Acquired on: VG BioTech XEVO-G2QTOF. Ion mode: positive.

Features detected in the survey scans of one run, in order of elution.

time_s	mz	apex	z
101	154.967	1.3e2	-
102	153.041	3.9e2	-
102	117.935	1.8e2	-
102	96.962	1.8e2	-
102	193.932	1.7e2	-
102	198.154	2.8e2	-
102	202.946	2.3e2	-
102	159.967	2.2e2	-
102	147.077	3.0e2	-
102	118.942	1.6e2	-
102	111.007	1.9e2	-
103	116.070	1.8e2	-
103	437.973	1.3e2	-
103	156.965	1.8e2	-
105	200.131	1.4e2	-
105	143.962	1.2e2	-
106	230.138	3.4e2	-
106	277.070	3.1e2	-
106	292.023	2.2e2	-
106	219.049	2.1e2	-
106	158.084	1.8e2	-
106	145.051	1.6e2	-
106	189.036	1.6e2	-
106	230.982	1.5e2	-
106	159.023	1.8e2	-
107	123.044	4.0e2	-
107	186.953	3.4e2	-
107	147.045	3.1e2	-
107	142.120	2.6e2	-
107	158.079	2.5e2	-
107	166.074	1.5e2	-
108	133.107	3.6e2	-
108	158.118	2.7e2	-
108	242.063	2.6e2	-
108	200.058	2.5e2	-
108	169.978	1.9e2	-
108	406.208	3.0e2	-
108	219.047	2.9e2	-
108	221.092	2.7e2	-
108	176.089	2.5e2	-
108	159.030	2.5e2	-
108	242.140	2.5e2	-
108	227.142	1.9e2	-
108	307.083	1.7e2	-
108	139.098	1.3e2	-
109	142.051	3.5e2	-
109	143.081	1.7e2	-
109	219.053	1.5e2	-
109	406.195	1.5e2	-
110	186.957	3.7e2	-
110	420.225	1.9e2	-
110	188.057	3.2e2	-
110	181.054	2.1e2	-
111	242.160	1.8e2	-
111	322.109	1.5e2	-
111	226.070	1.3e2	-
111	352.131	5.0e2	-
111	182.984	3.0e2	-
111	146.166	2.6e2	-
111	250.132	1.4e2	-
113	158.004	3.8e2	-
113	160.095	2.5e2	-
113	146.062	1.8e2	-
113	164.070	1.6e2	-
113	322.144	1.6e2	-
113	306.160	1.5e2	-
113	154.991	1.4e2	-
114	188.127	4.5e2	-
114	212.091	3.1e2	-
114	154.048	2.4e2	-
114	96.960	1.8e2	-
114	153.057	1.9e2	-
115	306.157	1.6e2	-
115	113.960	1.4e2	-
115	99.044	1.3e2	-
115	130.047	2.6e2	-
115	166.086	1.5e2	-
115	183.066	1.4e2	-
115	552.177	1.3e2	-
115	130.009	1.3e2	-
115	199.988	1.3e2	-
116	341.134	3.9e2	-
116	199.990	2.1e2	-
116	259.071	2.1e2	-
116	146.087	1.6e2	-
116	178.090	1.6e2	-
116	619.218	1.5e2	-
116	137.057	1.4e2	-
116	89.506	1.4e2	-
116	306.183	1.3e2	-
117	186.073	4.6e2	-
117	188.085	1.4e2	-
117	115.037	1.2e2	-
117	267.102	1.2e2	-
117	186.076	4.7e2	-
117	265.138	3.5e2	-
117	181.050	3.2e2	-
117	110.017	1.7e2	-
117	346.110	1.5e2	-
117	606.242	1.5e2	-
